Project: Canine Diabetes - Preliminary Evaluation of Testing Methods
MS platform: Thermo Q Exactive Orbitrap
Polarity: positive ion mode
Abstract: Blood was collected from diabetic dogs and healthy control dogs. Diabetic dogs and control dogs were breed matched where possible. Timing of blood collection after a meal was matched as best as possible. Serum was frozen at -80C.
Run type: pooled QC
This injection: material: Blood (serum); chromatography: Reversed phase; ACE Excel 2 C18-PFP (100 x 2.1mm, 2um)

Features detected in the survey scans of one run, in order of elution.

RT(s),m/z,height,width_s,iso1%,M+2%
40,151.1303,2.3e5,3,-,-
40,137.0187,2.2e5,3,-,-
40,99.0627,2.1e5,3,-,-
40,117.0654,1.4e5,3,-,-
40,103.0189,1.3e5,3,-,-
40,239.9993,1.2e5,3,-,-
40,161.1147,1.1e5,3,-,-
40,136.0943,1.1e5,3,-,-
40,184.0665,3.1e5,2,-,-
40,272.1198,3.0e5,1,-,-
40,220.1063,2.6e5,2,-,-
40,170.9561,2.1e5,3,-,-
40,234.1222,1.8e5,1,-,-
40,286.1356,1.4e5,1,-,-
40,176.9641,1.1e5,3,-,-
40,324.1333,1.0e5,1,-,-
40,288.0936,1.0e5,1,-,-
40,168.0929,7.9e5,2,-,-
40,182.1086,3.7e5,2,-,-
40,253.0469,3.0e5,2,-,-
40,259.0551,1.6e5,1,-,-
40,225.0630,1.4e5,1,-,-
40,167.0923,1.2e5,1,-,-
40,198.0821,1.2e5,1,-,-
40,311.0684,1.2e5,1,-,-
40,293.1123,1.2e5,1,-,-
40,247.0386,7.5e5,2,-,-
40,235.0904,3.4e5,1,-,-
40,239.1485,2.4e5,1,-,-
40,192.0826,1.6e5,1,-,-
40,291.1619,1.6e5,1,-,-
40,245.1293,1.5e5,1,-,-
40,186.1340,1.2e5,1,-,-
40,229.0825,8.4e5,2,-,-
40,187.1349,8.3e5,2,-,-
40,199.1243,4.8e5,1,-,-
40,157.0735,1.3e5,2,-,-
41,192.1095,5.3e5,1,-,-
41,203.1087,4.6e5,1,-,-
41,192.1157,4.6e5,1,-,-
